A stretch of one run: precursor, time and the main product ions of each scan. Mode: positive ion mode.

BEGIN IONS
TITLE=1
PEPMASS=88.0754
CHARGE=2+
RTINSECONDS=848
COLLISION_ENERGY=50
88.075 100
70.065 55
43.018 14
52.234 11
82.174 9
62.766 9
44.602 9
78.604 9
END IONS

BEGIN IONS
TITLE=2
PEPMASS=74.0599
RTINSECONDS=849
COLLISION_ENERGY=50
46.065 100
74.060 8
END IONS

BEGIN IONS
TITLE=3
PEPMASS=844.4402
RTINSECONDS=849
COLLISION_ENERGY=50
428.156 100
803.805 96
END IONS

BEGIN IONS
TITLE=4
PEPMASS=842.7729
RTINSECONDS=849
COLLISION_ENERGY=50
838.326 100
617.318 83
580.402 83
592.326 79
END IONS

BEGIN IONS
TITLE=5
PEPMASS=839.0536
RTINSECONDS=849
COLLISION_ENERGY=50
110.071 100
95.059 75
120.081 73
238.183 61
129.103 58
END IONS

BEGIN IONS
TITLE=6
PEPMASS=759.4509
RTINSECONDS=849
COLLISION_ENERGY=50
707.756 100
END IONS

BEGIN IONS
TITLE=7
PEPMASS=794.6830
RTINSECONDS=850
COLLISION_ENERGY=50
110.072 100
285.232 71
94.087 66
359.873 62
127.962 61
END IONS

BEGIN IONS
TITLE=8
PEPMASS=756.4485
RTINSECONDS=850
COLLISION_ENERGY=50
110.071 100
86.096 50
84.081 48
120.081 27
129.102 27
312.676 27
446.791 26
END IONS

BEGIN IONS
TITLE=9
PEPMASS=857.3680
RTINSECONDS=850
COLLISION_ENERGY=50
597.963 100
406.766 95
END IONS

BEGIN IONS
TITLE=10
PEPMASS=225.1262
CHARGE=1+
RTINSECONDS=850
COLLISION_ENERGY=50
58.065 100
168.069 59
225.128 55
106.942 26
113.039 20
END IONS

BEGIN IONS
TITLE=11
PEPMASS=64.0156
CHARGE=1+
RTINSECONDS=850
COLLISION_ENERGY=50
54.675 100
42.027 77
END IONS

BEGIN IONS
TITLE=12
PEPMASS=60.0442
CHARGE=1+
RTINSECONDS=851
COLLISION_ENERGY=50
60.044 100
43.018 36
42.034 2
END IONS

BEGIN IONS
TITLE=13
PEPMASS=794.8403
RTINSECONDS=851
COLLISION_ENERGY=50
110.071 100
171.847 73
482.416 68
341.016 66
442.166 64
307.210 64
98.918 60
END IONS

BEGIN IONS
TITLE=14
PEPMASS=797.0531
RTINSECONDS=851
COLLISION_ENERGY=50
654.362 100
767.444 91
553.309 49
749.453 46
773.436 45
768.452 42
405.227 41
772.930 40
693.388 40
621.342 39
554.289 37
466.279 33
524.247 33
655.368 31
END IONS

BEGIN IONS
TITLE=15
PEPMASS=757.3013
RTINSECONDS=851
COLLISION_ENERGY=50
664.356 100
553.309 98
END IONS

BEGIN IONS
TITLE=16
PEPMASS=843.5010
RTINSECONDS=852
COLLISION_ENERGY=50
5995.113 100
2092.913 84
898.486 68
END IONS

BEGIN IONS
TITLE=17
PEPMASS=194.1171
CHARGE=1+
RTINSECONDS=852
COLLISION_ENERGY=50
135.044 100
194.116 68
58.065 32
107.049 20
143.956 11
END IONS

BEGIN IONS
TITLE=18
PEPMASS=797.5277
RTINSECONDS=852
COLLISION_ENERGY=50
767.443 100
768.435 95
654.358 81
681.375 55
END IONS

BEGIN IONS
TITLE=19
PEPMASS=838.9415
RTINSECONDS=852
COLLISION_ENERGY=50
120.081 100
489.497 85
110.071 80
558.778 77
END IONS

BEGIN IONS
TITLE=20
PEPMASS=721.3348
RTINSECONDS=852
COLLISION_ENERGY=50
2476.851 100
2022.692 100
END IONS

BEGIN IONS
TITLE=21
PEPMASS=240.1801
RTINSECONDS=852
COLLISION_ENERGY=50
126.378 100
125.955 94
END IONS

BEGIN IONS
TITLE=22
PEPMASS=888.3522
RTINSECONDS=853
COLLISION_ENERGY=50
110.071 100
120.081 52
169.097 50
END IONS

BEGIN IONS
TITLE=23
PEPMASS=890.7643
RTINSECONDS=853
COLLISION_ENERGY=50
767.447 100
654.355 93
553.311 74
768.447 50
655.360 46
866.508 45
467.189 40
813.425 40
546.260 36
772.424 36
656.369 34
772.924 32
831.461 32
775.433 31
538.225 28
880.489 27
848.953 26
441.190 24
476.259 24
807.421 23
779.421 23
637.317 21
END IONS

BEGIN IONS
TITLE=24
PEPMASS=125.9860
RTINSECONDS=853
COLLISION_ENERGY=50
108.044 100
84.960 41
111.031 20
53.985 19
END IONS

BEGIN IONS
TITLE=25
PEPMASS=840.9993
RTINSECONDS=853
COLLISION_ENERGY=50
654.360 100
767.442 68
820.478 38
553.310 36
621.356 32
821.470 32
655.360 30
749.452 30
623.335 29
637.335 29
772.427 29
768.444 28
813.405 27
497.216 27
481.218 25
END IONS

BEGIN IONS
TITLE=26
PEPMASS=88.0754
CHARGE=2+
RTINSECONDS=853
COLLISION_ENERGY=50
88.076 100
70.065 50
43.018 21
71.049 9
82.685 8
169.636 8
131.723 8
73.028 7
END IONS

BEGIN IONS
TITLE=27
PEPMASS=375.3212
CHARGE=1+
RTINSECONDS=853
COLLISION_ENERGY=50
228.423 100
309.742 76
129.210 73
86.372 72
144.759 71
85.874 69
63.984 65
55.712 58
END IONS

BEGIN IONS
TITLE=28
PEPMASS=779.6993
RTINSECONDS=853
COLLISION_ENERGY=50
455.099 100
END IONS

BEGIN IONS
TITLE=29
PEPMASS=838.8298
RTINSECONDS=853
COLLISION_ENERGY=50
120.081 100
110.071 89
395.369 79
152.988 67
294.863 63
216.911 62
END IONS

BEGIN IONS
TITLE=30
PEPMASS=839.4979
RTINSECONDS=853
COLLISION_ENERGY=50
110.071 100
120.081 48
148.907 31
114.010 31
127.093 28
END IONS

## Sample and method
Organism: Homo sapiens (uninfected)
Instrument: Thermo Orbitrap Exploris 240
Material: red blood cells
Health: uninfected
Time: 8 h
Dose: 41 µM
This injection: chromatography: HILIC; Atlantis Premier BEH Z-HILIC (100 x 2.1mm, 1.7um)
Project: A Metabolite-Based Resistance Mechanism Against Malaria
